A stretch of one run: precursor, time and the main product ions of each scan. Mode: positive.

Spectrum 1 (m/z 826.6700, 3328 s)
#m/z	intensité
184.047	0.515
627.586	0.272
683.677	0.049
684.676	0.086
685.669	1.000
767.598	0.062

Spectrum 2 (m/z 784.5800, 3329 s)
#m/z	intensité
184.020	1.000
184.917	0.056
392.291	0.098
393.289	0.119
394.278	0.044
420.394	0.054
421.350	0.087
422.347	0.058
599.559	0.044
600.576	0.086
601.577	0.117
622.746	0.068
643.656	0.548
723.582	0.038
724.572	0.546
725.564	0.764
766.662	0.085

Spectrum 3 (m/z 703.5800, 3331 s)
#m/z	intensité
184.009	1.000
339.278	0.067
340.279	0.085
364.249	0.305
365.260	0.235
685.620	0.218

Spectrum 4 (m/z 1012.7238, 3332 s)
#m/z	intensité
850.757	1.000
851.816	0.395

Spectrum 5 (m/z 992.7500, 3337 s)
#m/z	intensité
384.441	0.110
390.146	0.144
635.736	0.177
663.750	0.227
668.773	0.155
691.773	0.229
733.699	0.183
776.670	0.142
791.976	0.110
838.919	0.108
846.661	0.123
856.703	0.741
857.653	0.140
886.180	0.104
894.708	0.106
907.860	0.253
910.665	0.211
932.743	0.190
936.696	0.107
961.933	0.167
974.891	1.000
975.859	0.468

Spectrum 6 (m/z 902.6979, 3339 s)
#m/z	intensité
184.010	1.000
592.523	0.070
603.595	0.180
719.722	0.034
766.676	0.043
782.626	0.111
843.710	0.046
884.747	0.055
885.816	0.071

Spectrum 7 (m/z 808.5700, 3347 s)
#m/z	intensité
184.030	0.457
389.311	0.353
392.309	0.406
417.356	0.199
420.343	1.000
421.424	0.043
446.404	0.101
509.583	0.030
535.538	0.051
537.529	0.114
549.518	0.051
625.576	0.157
628.669	0.165
646.692	0.067
667.668	0.338
748.585	0.055
749.563	0.724
750.383	0.031
790.699	0.217

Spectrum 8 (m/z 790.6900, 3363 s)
#m/z	intensité
184.034	1.000
185.009	0.136
605.597	0.510
649.551	0.050
731.564	0.033
772.692	0.070

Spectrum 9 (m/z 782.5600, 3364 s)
#m/z	intensité
184.019	0.227
363.275	0.033
391.337	0.036
392.311	0.095
420.332	0.152
599.555	0.193
602.659	0.031
641.656	0.101
722.739	0.035
723.565	1.000
724.305	0.035
764.690	0.040

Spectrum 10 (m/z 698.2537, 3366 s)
#m/z	intensité
149.045	0.487
167.055	0.199
209.011	0.054
221.084	1.000
225.043	0.816
227.021	0.068
239.094	0.506
281.051	0.296
295.103	0.357
299.061	0.481
311.292	0.055
312.298	0.045
313.114	0.053
355.071	0.069
369.123	0.117

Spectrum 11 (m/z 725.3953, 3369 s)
#m/z	intensité
333.337	0.220
339.979	0.184
351.333	0.844
361.258	0.249
362.271	0.278
364.268	1.000
365.273	0.722
600.576	0.112
601.559	0.129
627.612	0.127
666.554	0.611
669.543	0.233
681.545	0.201
682.560	0.172
706.883	0.092
707.747	0.483
708.481	0.325

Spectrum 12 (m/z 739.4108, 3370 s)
#m/z	intensité
265.271	0.095
303.321	0.057
339.954	0.167
347.367	0.299
365.356	1.000
378.339	0.088
379.394	0.061
401.288	0.038
475.329	0.053
592.561	0.045
603.566	0.143
614.650	0.074
615.679	0.049
679.555	0.047
680.628	0.061
683.622	0.041
720.686	0.055
721.851	0.183
722.475	0.283

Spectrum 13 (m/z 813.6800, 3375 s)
#m/z	intensité
184.042	1.000
184.922	0.051
627.633	0.035
628.599	0.312
651.766	0.059
715.633	0.033
726.630	0.034
753.665	0.323
754.675	0.314
755.628	0.077
795.728	0.259

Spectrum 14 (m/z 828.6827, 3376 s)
#m/z	intensité
184.015	1.000
184.960	0.045
629.580	0.119
666.681	0.182
687.669	0.068
768.574	0.046
769.560	0.126
785.625	0.046
810.712	0.044
828.672	0.125

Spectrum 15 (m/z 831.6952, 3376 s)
#m/z	intensité
184.035	1.000
185.017	0.041
649.626	0.035
668.784	0.033
669.738	0.083
705.543	0.117
745.588	0.040
772.601	0.097
773.592	0.157
787.635	0.061
788.642	0.110
789.562	0.039
813.738	0.328

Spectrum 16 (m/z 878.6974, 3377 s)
#m/z	intensité
184.032	1.000
184.952	0.080
577.543	0.188
578.702	0.061
579.549	0.194
592.542	0.032
604.663	0.034
605.603	0.186
607.694	0.050
695.726	0.075
737.778	0.075
742.743	0.101
747.735	0.047
761.743	0.069
791.577	0.057
793.625	0.049
796.745	0.103
810.760	0.138
819.527	0.156
860.683	0.063
861.836	0.079

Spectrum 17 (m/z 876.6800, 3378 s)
#m/z	intensité
184.015	1.000
526.418	0.055
549.556	0.031
575.579	0.066
577.541	0.909
578.584	0.050
579.617	0.074
591.640	0.044
603.658	0.467
605.581	0.105
691.784	0.072
735.682	0.167
740.591	0.069
794.635	0.068
808.657	0.052
817.740	0.146
858.709	0.053
859.852	0.155

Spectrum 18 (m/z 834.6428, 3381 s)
#m/z	intensité
119.085	0.038
184.073	1.000
185.077	0.067
203.179	0.045
361.273	0.163
376.393	0.061
474.371	0.119
747.489	0.047

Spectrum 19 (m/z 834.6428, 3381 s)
#m/z	intensité
184.020	0.085
361.250	0.144
474.377	1.000
475.000	0.043
563.559	0.031
693.691	0.049
747.564	0.053
775.677	0.033
816.694	0.118

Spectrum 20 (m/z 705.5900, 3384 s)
#m/z	intensité
184.004	1.000
185.015	0.056
392.281	0.045
393.290	0.047
453.321	0.035
564.553	0.030
579.388	0.406
687.641	0.129

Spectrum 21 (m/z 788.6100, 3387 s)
#m/z	intensité
184.019	1.000
184.982	0.041
603.578	0.101
647.621	0.112

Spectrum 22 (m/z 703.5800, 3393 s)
#m/z	intensité
183.989	1.000
339.267	0.062
340.280	0.085
364.250	0.243
365.233	0.232
685.598	0.224

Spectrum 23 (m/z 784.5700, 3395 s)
#m/z	intensité
183.998	0.544
339.264	0.147
364.234	0.155
390.245	1.000
392.283	0.193
393.302	0.095
395.335	0.337
418.286	0.077
421.357	0.091
446.334	0.859
474.388	0.172
599.550	0.037
600.549	0.094
601.565	0.084
643.642	0.150
723.537	0.041
724.535	0.531
725.549	0.513
766.665	0.287

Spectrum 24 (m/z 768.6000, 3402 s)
#m/z	intensité
184.016	0.290
495.464	0.031
523.522	0.033
627.566	1.000
628.251	0.034
709.542	0.294
725.529	0.047

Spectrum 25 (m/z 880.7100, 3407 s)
#m/z	intensité
183.999	1.000
184.998	0.237
186.013	0.059
283.206	0.036
286.919	0.037
579.627	0.110
607.666	0.099
621.496	0.048
697.708	0.037
739.727	0.051
793.563	0.085
798.657	0.052
821.663	0.117
837.731	0.041
862.918	0.079
863.762	0.158

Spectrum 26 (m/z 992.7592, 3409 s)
#m/z	intensité
397.392	0.041
430.332	0.047
635.748	0.068
650.814	0.039
663.760	0.076
667.738	0.084
668.704	1.000
700.992	0.040
705.702	0.052
784.313	0.054
810.734	0.050
830.839	0.245
856.577	0.379
857.438	0.048
900.704	0.044
910.778	0.155
931.567	0.041
932.817	0.085
958.002	0.042
968.062	0.050
975.044	0.259
975.880	0.209

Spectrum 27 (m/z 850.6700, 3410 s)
#m/z	intensité
146.982	0.020
184.073	0.315
577.518	0.013
645.618	0.011
667.602	0.011
791.592	0.017
850.673	1.000

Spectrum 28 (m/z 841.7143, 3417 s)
#m/z	intensité
184.027	1.000
656.624	0.066
717.676	0.083
781.631	0.054
782.635	0.040
823.762	0.297
841.713	0.047

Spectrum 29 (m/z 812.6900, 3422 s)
#m/z	intensité
184.073	1.000
185.076	0.041
207.997	0.093
252.268	0.209
253.271	0.151
254.275	0.031
264.268	0.991
265.271	0.860
266.274	0.226
282.279	0.071
283.282	0.078
631.621	0.047
632.625	0.144
634.637	0.059
650.639	0.032

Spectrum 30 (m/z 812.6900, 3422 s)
#m/z	intensité
184.020	0.058
264.255	0.044
265.250	0.038
619.700	0.053
620.688	0.049
627.594	0.083
630.722	0.234
631.719	1.000
632.684	0.979
633.689	0.118
634.708	0.095
648.714	0.102
649.695	0.440
650.684	0.421
752.652	0.048
753.637	0.051

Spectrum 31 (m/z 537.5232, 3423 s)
#m/z	intensité
113.091	0.080
123.065	0.061
127.121	0.120
137.051	0.054
141.122	0.150
155.105	0.204
169.137	0.141
183.159	0.097
225.179	0.397
253.196	0.048
263.257	0.235
270.287	0.084
281.229	1.000
282.148	0.116
297.246	0.266
299.290	0.106
309.355	0.049
313.279	0.049
504.115	0.254
518.605	0.131
520.026	0.974
521.062	0.154

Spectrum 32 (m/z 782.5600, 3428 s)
#m/z	intensité
146.982	0.172
184.073	1.000
577.519	0.075
599.501	0.117

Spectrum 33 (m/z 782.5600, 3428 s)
#m/z	intensité
184.061	0.297
392.316	0.042
420.336	0.045
509.526	0.036
523.533	0.036
599.583	0.182
641.652	0.079
723.557	1.000
738.644	0.047
739.624	0.056

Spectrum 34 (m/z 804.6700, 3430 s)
#m/z	intensité
184.014	1.000
185.002	0.238
186.080	0.066
420.358	0.072
533.489	0.033
605.608	0.198
663.755	0.061
680.686	0.261
745.499	0.111
786.645	0.037

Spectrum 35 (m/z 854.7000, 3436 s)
#m/z	intensité
184.043	1.000
184.995	0.077
655.614	0.047
713.728	0.110
794.688	0.143
795.671	0.125
836.550	0.034

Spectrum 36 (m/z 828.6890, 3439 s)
#m/z	intensité
184.031	0.528
648.696	0.093
687.692	1.000
810.749	0.677

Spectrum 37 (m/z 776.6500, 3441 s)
#m/z	intensité
184.032	1.000
184.965	0.088
385.267	0.115
390.293	0.064
392.309	0.282
577.569	0.032
591.626	0.091
635.646	0.046
733.641	0.034
758.592	0.069

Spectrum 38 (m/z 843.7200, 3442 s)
#m/z	intensité
184.023	1.000
185.006	0.203
185.996	0.054
459.267	0.047
505.319	0.109
783.640	0.052
784.618	0.046
824.788	0.152
825.775	0.309

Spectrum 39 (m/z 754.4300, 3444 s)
#m/z	intensité
339.968	0.169
340.988	0.063
361.336	0.186
362.346	0.379
363.260	0.189
364.325	0.064
365.235	0.042
379.388	0.383
380.359	1.000
392.307	0.664
393.286	0.215
394.303	0.087
509.431	0.049
571.543	0.111
613.581	0.391
694.558	0.042
695.513	0.673
710.575	0.096
711.578	0.236
735.690	0.104
736.791	0.315
737.465	0.354

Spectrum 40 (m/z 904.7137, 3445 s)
#m/z	intensité
184.019	1.000
184.949	0.035
592.572	0.054
603.623	0.079
605.609	0.171
721.782	0.044
768.627	0.211
782.750	0.068
817.683	0.031
819.655	0.048
822.670	0.042
845.738	0.054
886.857	0.049
887.825	0.134

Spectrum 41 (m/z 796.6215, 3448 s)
#m/z	intensité
184.050	0.843
185.005	0.036
459.302	0.125
495.497	0.031
509.511	0.035
521.524	0.205
523.543	0.255
525.546	0.079
537.571	0.114
551.566	0.215
613.611	0.058
616.699	0.123
634.704	0.053
655.667	0.464
672.724	0.043
736.656	0.050
737.642	1.000
738.643	0.048
753.509	0.057
763.682	0.035
778.722	0.048
779.665	0.110

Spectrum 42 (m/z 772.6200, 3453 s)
#m/z	intensité
184.028	1.000
378.384	0.045
460.468	0.031
504.402	0.040
631.639	0.194
713.621	0.037
729.548	0.098
754.783	0.037

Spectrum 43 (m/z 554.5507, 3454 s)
#m/z	intensité
270.236	0.764
283.207	0.300
298.278	0.288
311.281	1.000
536.504	0.086
537.408	0.144

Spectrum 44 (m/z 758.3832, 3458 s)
#m/z	intensité
184.045	1.000
339.283	0.113
364.243	0.240
367.322	0.167
390.278	0.033
392.293	0.560
395.367	0.097
420.338	0.519
698.608	0.059
740.675	0.195

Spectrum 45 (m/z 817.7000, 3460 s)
#m/z	intensité
184.017	1.000
185.004	0.191
185.989	0.049
757.644	0.033
758.588	0.036
798.760	0.134
799.760	0.183

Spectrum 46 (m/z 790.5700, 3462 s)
#m/z	intensité
184.011	1.000
185.011	0.150
185.985	0.030
605.599	0.999
649.567	0.117
731.544	0.078
747.549	0.049
772.570	0.047

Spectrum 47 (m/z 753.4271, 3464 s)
#m/z	intensité
340.015	0.170
361.414	0.358
379.379	1.000
379.993	0.043
736.461	0.324

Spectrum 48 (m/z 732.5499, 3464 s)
#m/z	intensité
183.989	1.000
313.308	0.031
341.272	0.148
364.253	0.120
369.315	0.038
392.285	0.531
393.267	0.049
420.308	0.162
591.582	0.141
714.582	0.152

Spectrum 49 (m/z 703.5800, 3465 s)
#m/z	intensité
184.045	1.000
339.310	0.037
340.303	0.048
364.262	0.153
365.286	0.145
685.619	0.210

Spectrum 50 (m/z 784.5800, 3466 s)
#m/z	intensité
184.053	1.000
185.022	0.045
337.245	0.073
339.361	0.034
390.314	0.263
392.297	0.798
393.332	0.350
395.396	0.082
420.350	0.162
421.422	0.039
446.335	0.161
448.401	0.333
474.456	0.051
599.680	0.052
600.564	0.084
601.589	0.151
643.697	0.131
724.592	0.547
725.573	0.943
741.737	0.043
766.664	0.312
767.566	0.033

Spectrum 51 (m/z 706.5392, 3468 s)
#m/z	intensité
184.041	1.000
185.007	0.047
454.372	0.034
565.666	0.033
579.420	0.109
580.427	0.425
688.654	0.047

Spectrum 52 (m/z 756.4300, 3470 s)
#m/z	intensité
184.030	0.153
339.997	0.163
340.984	0.054
342.047	0.077
343.042	0.064
362.380	0.403
363.352	0.097
364.395	0.084
379.460	0.231
380.389	1.000
390.285	0.094
393.464	0.047
394.300	0.079
418.343	0.053
483.409	0.053
573.590	0.162
615.828	0.073
696.600	0.060
697.571	0.419
713.664	0.078
738.841	0.207
739.551	0.440

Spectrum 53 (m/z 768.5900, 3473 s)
#m/z	intensité
184.037	0.306
495.475	0.030
523.528	0.038
627.605	1.000
709.575	0.305
725.548	0.044

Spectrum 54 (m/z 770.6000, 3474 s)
#m/z	intensité
184.028	1.000
185.079	0.048
497.483	0.042
627.630	0.051
628.615	0.059
629.598	0.818
710.763	0.067
711.579	0.476
727.499	0.120
752.737	0.044
753.618	0.106

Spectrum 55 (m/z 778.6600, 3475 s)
#m/z	intensité
146.982	0.160
184.073	1.000
185.077	0.210
186.078	0.074
371.046	0.044
614.622	0.032
654.615	0.900

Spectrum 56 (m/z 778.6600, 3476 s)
#m/z	intensité
184.030	0.109
185.023	0.032
387.299	0.080
392.289	0.176
637.566	0.032
654.681	1.000
655.687	0.064
743.696	0.033
760.663	0.041
778.668	0.032

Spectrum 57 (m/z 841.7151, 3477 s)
#m/z	intensité
184.030	1.000
656.644	0.105
717.713	0.043
780.691	0.044
781.700	0.305
782.659	0.139
783.658	0.032
823.783	0.319

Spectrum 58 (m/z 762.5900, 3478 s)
#m/z	intensité
184.016	1.000
184.995	0.215
186.024	0.067
577.570	0.153
621.662	0.031

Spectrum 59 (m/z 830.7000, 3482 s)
#m/z	intensité
184.019	0.167
668.692	1.000
669.300	0.043
689.678	0.100
771.547	0.031

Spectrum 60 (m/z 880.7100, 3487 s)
#m/z	intensité
184.010	1.000
185.064	0.070
287.041	0.035
579.679	0.126
581.613	0.035
592.560	0.051
607.674	0.100
621.543	0.031
739.739	0.199
793.481	0.060
798.685	0.090
821.719	0.122
862.682	0.065
863.659	0.055

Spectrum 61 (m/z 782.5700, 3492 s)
#m/z	intensité
184.025	0.287
392.286	0.032
509.446	0.037
523.495	0.037
537.497	0.038
599.529	0.195
641.570	0.072
723.539	1.000

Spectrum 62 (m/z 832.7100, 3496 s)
#m/z	intensité
184.019	0.064
280.992	0.034
355.061	0.170
668.740	0.098
669.749	0.298
670.701	1.000
671.332	0.056
773.565	0.083
814.816	0.033

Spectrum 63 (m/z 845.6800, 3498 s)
#m/z	intensité
183.993	1.000
184.975	0.139
506.331	0.035
660.679	0.035
719.607	0.031
785.614	0.085
786.629	0.070
826.831	0.060
827.764	0.075
845.685	0.051

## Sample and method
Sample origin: Homo sapiens
Mass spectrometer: LTQ Orbitrap Velos
Preparation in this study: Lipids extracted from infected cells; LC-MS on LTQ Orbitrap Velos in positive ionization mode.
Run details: time: 12 h post-infection; dose: MOI 5; method: lipidomics, positive ionization, LTQ Orbitrap Velos; strain: 2B4; treatment: mock infection; material: cells
Data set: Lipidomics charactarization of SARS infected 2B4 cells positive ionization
